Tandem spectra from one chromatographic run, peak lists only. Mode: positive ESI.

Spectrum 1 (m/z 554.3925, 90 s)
554.3951 150
496.3411 999
478.3307 80
184.0735 220
104.1076 24

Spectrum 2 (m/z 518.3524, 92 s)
516.6756 26
459.2488 999
415.2213 29
313.2743 172
146.9813 108
104.1075 136
86.0972 24

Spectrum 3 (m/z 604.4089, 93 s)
604.4089 179
546.3565 999
528.3452 53
184.0730 106

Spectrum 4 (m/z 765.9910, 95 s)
765.9860 267
519.3250 70
518.3227 999
459.2488 190

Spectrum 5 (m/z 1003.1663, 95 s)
1003.1590 999
993.6725 26
992.6747 426
991.6713 448
755.4986 12
519.3270 24
518.3208 77
497.3446 48
496.3378 148
478.3249 9

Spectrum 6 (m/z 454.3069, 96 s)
436.2826 184
393.2422 44
313.2736 999
282.2803 51

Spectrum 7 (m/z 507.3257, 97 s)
507.3265 319
497.3449 31
496.3403 999
478.3307 104
462.2792 22
459.2470 296
313.2767 37
184.0721 145
104.1063 80

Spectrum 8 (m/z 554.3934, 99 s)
554.3934 141
496.3405 999
478.3305 87
184.0733 128
104.1071 29

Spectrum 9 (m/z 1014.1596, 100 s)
1014.1531 708
1011.4221 25
519.3255 457
518.3227 999
460.2521 69
459.2473 244
104.1072 24

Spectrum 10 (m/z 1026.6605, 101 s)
1026.6619 999
1014.6618 110
1013.6545 719
544.3402 140
523.3605 26
522.3554 29
519.3265 32
518.3216 398
496.3457 26
459.2497 40

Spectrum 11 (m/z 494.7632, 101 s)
479.3391 125
478.3276 999
478.2088 312
477.2119 842
473.2955 124
473.2617 124
472.7781 683
464.2558 492
449.1920 61
436.1841 239
436.1591 60
435.1722 60
435.1516 60
432.1801 59
431.1772 178
228.9999 324
184.0697 349
165.0264 37
133.0791 33
104.1120 306
88.1150 318
86.0933 106

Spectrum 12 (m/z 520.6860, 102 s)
518.6870 35
518.3229 548
504.3472 51
503.2502 40
502.3286 244
497.3469 83
496.3425 369
485.2599 139
478.3179 44
462.2653 35
461.2536 999
460.2516 240
459.2470 155
315.2825 48
314.2801 34
313.2760 39
184.0729 999
146.9796 57
125.0005 49
105.1100 35
104.1076 250
86.0975 45

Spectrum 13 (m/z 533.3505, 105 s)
533.3451 999
523.3597 14
522.3550 653
504.3494 48
485.2653 160
474.2698 52
339.2890 19
328.2949 17
184.0738 79
146.9813 17
104.1074 32

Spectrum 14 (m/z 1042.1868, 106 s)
1042.1886 999
1040.6750 132
1039.6755 133
1038.8912 9
1019.7021 8
1018.7011 126
1017.6950 129
982.5142 8
546.3566 19
545.3423 31
544.3408 71
523.3611 27
522.3544 73
520.3358 12
519.3307 20
518.3268 19
497.3372 7
496.3369 26
485.2686 10
459.2383 7
184.0734 8
104.1069 9

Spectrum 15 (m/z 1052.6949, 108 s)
1052.6842 999
1049.2960 9
1043.7581 12
1040.6716 47
1039.6722 426
562.3493 9
545.3357 32
544.3378 382
531.3839 9
530.3790 18
529.3654 10
524.3604 9
523.3677 15
523.3494 17
522.3571 80
519.3250 9
518.3257 94
496.3455 19
485.2655 27

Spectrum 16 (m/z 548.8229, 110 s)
548.8201 542
539.8204 20
530.3649 85
519.2505 83
504.3476 234
336.1900 21
185.0776 43
184.0733 999
124.9999 57
104.1083 49
86.0975 31
59.0621 24

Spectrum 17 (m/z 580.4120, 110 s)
580.4102 142
522.3568 999
504.3469 92
184.0733 115
104.1071 27

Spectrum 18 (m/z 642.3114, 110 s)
642.3105 999
625.3221 37
607.4448 21
583.2947 164
582.3063 30
582.2779 48
560.3188 230
560.2946 50
544.3395 403
539.2062 221
524.3619 48
523.3765 19
522.3483 91
501.2444 40
485.2688 69
485.2462 23
479.2066 27
459.3210 26
459.3001 132
262.0796 26
203.0038 56
104.1057 38

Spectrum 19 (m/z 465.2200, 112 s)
465.2222 430
448.3505 28
430.3374 22
409.1236 22
331.1491 570
313.1353 91
301.1417 47
299.1183 47
281.1165 24
281.1066 71
237.1671 298
235.1488 999
225.0691 51
223.1469 100
222.1412 33
220.1247 224
197.0721 92
167.0654 32
165.0460 31
131.0854 29
119.0863 76
59.0629 25

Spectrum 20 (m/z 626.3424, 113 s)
626.3402 999
568.3448 68
566.3199 160
544.3378 943
485.2648 358
463.2225 250
104.1073 41

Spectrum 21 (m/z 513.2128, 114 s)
513.2158 454
457.1534 999
250.9858 30
184.0724 21

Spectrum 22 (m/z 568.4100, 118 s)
568.4094 156
510.3566 999
492.3449 62
184.0729 112
104.1071 20

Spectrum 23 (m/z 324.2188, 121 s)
324.2228 991
307.2635 383
307.1994 231
307.1573 58
306.2885 86
306.2686 86
306.1983 288
289.2523 210
289.2334 56
279.1629 686
279.0995 82
279.0842 55
262.9880 53
251.0552 104
229.1996 75
223.1176 98
205.0871 227
191.1791 681
184.0752 89
149.0249 999
62.0613 145
59.0562 51

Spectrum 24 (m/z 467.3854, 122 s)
467.3842 999
450.3942 34
450.3687 50
432.3601 95
414.3366 16
404.3495 8
333.1509 14
227.0519 24
214.0535 12
189.1682 16
59.0619 187

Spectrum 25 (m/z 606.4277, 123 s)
606.4200 247
548.3738 999
530.3638 52
184.0721 107
104.1066 27

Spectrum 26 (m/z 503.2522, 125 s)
447.1942 999
435.1765 85
369.1825 137
313.1232 522
283.1144 72
257.0546 118
228.9992 59
227.0466 111
175.0156 56
171.1146 87
133.0622 116

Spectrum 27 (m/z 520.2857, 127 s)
520.2869 168
503.2578 999
502.3264 47
447.1897 398
433.1607 23
369.1822 31
313.1192 176
283.1072 28
257.0612 23
227.0487 21
184.0727 144
171.1174 28
104.1073 22

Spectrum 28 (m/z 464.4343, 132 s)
464.4321 963
447.3374 114
447.3026 97
447.2363 42
447.1151 109
446.3185 20
446.3015 59
431.0965 41
431.0862 25
404.2768 32
356.0718 23
345.2059 30
310.3112 206
310.2958 27
302.1415 28
292.3020 222
223.0669 36
207.0338 49
171.1363 999
88.1127 611
57.0755 54

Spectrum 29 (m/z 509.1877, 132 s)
492.2250 999
468.1544 161
453.1240 786
436.1659 482
435.1592 137
397.0704 70
397.0491 83
380.0990 515
379.1003 430
378.1036 62
377.1915 62
335.1751 84
323.0367 156
321.0338 163
301.1585 63
279.1141 148
271.2074 108
241.0589 56
223.0509 297
205.0493 63
147.1152 69
147.0210 117

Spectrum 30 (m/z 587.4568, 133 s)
587.4629 906
570.4600 621
557.3988 573
531.1468 320
531.1133 999
488.2513 498
459.3051 74
429.2727 144
429.2362 216
415.0448 71
385.0338 68
319.1956 248
318.2733 247
282.2524 291
129.0529 79
101.1084 580
99.0887 340
59.0639 253

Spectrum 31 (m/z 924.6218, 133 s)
924.6272 125
570.2336 25
548.2968 21
546.3650 22
531.2768 56
394.3544 999
377.3262 492
195.1230 149

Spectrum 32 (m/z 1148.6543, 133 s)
1148.6421 120
1020.6541 24
892.4985 59
842.5385 22
660.3882 24
618.3788 999
617.1815 33
531.2599 26
88.1115 52

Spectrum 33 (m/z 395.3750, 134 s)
378.3307 999
377.3345 26
377.1985 42
354.2339 76
354.1944 41
313.1708 67
295.1944 158
196.1259 548
195.1229 873
178.1172 28
177.1115 52
151.0962 35
134.0891 76
133.0860 146
90.0639 38
89.0600 171

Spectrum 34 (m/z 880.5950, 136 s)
880.5857 484
863.6125 51
820.5659 388
819.5685 22
818.5461 25
624.1972 30
553.2626 23
548.3514 31
548.3006 486
547.3582 43
546.3533 105
531.2713 999
397.2047 70
350.3307 88
333.3116 21
333.2917 26
307.1192 37
151.0959 47
119.0862 48

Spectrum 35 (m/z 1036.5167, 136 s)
1036.5243 831
1005.5425 24
976.4727 20
867.3488 22
548.3512 45
548.3033 560
548.2520 22
547.3463 35
547.2886 28
546.3582 110
531.2750 999
506.3594 54
487.2406 21
397.1961 50
307.1140 23
263.1252 32

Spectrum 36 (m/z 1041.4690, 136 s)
1041.4764 922
553.2585 999
547.3578 68
546.3530 100
518.3177 29
511.3473 21
510.3529 45

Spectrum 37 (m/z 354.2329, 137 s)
354.2337 198
336.2277 30
319.2675 35
313.2099 27
295.1935 999

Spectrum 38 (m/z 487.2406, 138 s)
487.2349 999
446.2032 10
446.1227 38
443.2468 26
431.1625 28
430.1063 25
353.1237 11
341.3038 136
281.0696 159
235.1093 197
219.0533 29
217.0990 117
197.0093 16
151.0495 31
146.9795 55
133.0378 10

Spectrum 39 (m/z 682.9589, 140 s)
682.9596 381
664.2600 26
623.3419 57
622.3470 25
606.2050 39
605.1961 48
562.3228 42
555.3348 36
554.8356 999
554.3366 329
543.8441 59
262.0814 27
203.0056 24
104.1062 93

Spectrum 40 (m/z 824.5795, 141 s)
824.5796 999
568.3364 75
546.3551 685
487.2795 110
465.2350 162

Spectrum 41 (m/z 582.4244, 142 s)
582.4271 140
524.3731 999
506.3630 91
184.0731 107
104.1072 25

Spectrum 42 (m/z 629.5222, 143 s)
627.4966 39
612.4744 207
569.3455 114
547.3588 617
546.3479 68
488.2855 184
487.2878 57
466.2406 139
465.2386 54
416.2573 999
415.2537 709
372.2280 47
221.1380 42
219.1726 36
178.1183 41
177.1120 160
134.0894 75
133.0856 256
89.0600 129

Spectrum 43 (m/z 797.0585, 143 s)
547.3579 38
546.3558 999
524.3729 665
506.3602 27
487.2816 124
184.0730 33
104.1066 27

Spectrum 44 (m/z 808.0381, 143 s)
808.0350 313
547.3614 43
546.3552 999
487.2811 164

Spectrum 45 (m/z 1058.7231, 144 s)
1058.7256 999
1048.7408 123
1047.7397 966
546.3539 119
525.3799 30
524.3727 208

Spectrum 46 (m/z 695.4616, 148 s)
695.4666 458
664.2744 50
605.1911 53
580.5398 263
562.3231 47
554.8406 56
554.3368 999
546.3531 32
262.0838 24
104.1067 75

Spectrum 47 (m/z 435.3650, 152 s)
435.3714 965
418.3287 437
418.3027 250
418.2297 999
418.1873 125
418.1671 437
417.3420 312
400.3441 183
400.2001 61
394.1416 364
239.1538 620
239.1417 462
229.0078 231
165.0316 39
133.0851 440
120.0927 67
119.0810 33
89.0668 173
89.0578 58
88.1188 57

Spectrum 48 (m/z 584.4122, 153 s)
567.4517 24
567.3688 22
371.2303 29
220.1776 771
219.1745 999

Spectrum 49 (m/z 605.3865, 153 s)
605.3779 957
561.2606 45
547.3849 101
547.3592 97
544.2109 83
543.2683 39
532.2748 69
488.2888 25
327.3011 27
327.2262 999
322.2256 20
301.1420 616
102.1288 23

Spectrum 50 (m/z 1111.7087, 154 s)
1111.7147 367
972.4984 35
972.4710 42
654.3383 30
637.3007 124
581.2374 24
546.3524 999
487.2764 29
474.2636 25

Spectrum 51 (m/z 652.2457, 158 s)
652.2454 34
643.3099 79
635.3837 22
635.2914 999
635.2485 28
579.2446 32
579.2253 85
523.1693 31
361.1549 42
322.2117 72
186.0729 55
185.0747 105
184.0713 503
86.0955 31

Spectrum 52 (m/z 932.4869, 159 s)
932.4851 167
654.3355 491
637.3079 999
581.2444 101
279.1596 22

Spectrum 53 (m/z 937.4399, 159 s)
937.4440 999
659.2888 994
637.3076 31
583.3864 21
301.1411 399

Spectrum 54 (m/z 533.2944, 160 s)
473.2174 103
413.1880 143
412.2036 65
412.1797 73
399.2032 222
398.2283 37
398.2041 107
309.1300 70
308.1181 60
279.1258 38
265.1448 52
264.1350 146
263.1341 80
244.1079 54
237.1585 64
236.1539 39
134.0692 85
133.0653 157
121.0895 105
120.0886 601
119.0847 999
117.0707 34

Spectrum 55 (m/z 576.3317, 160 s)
576.3372 810
558.3851 40
531.2769 999
411.1796 79
397.2025 130
307.1157 22
280.1725 22
263.1248 73
235.1541 27
205.0835 26
184.0731 99
150.0243 22
133.0651 39
119.0858 274

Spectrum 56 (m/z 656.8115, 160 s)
656.8122 388
654.3300 195
648.2979 30
640.3176 215
639.3162 999
638.3136 48
637.3092 974
584.2545 60
583.2512 364
582.2468 108
581.2441 337
527.1882 95
526.1854 37
525.1788 52
337.0251 23

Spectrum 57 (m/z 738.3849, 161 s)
659.2908 75
637.3092 999
581.2478 337
525.1837 46
102.1281 713
102.0912 110
101.1065 26

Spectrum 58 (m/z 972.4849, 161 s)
972.4853 340
655.3382 53
654.3339 520
638.3136 168
637.3072 999
582.2458 31
581.2450 155
525.1776 22

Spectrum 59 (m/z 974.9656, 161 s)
974.9639 821
966.4495 52
660.2892 77
659.2898 664
655.3362 52
654.3331 275
640.3198 39
639.3126 61
638.3116 194
637.3083 999
581.2444 111

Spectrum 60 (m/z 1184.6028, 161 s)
1184.6078 502
654.3336 41
637.3085 86
548.3024 148
531.2766 999
411.1809 25
397.2016 55
119.0849 22

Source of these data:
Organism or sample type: Mus musculus
Time: 24 weeks of age
Material: plasma
Treatment: high-fat diet, diet reversed to control
Strain: C57BL/6
Data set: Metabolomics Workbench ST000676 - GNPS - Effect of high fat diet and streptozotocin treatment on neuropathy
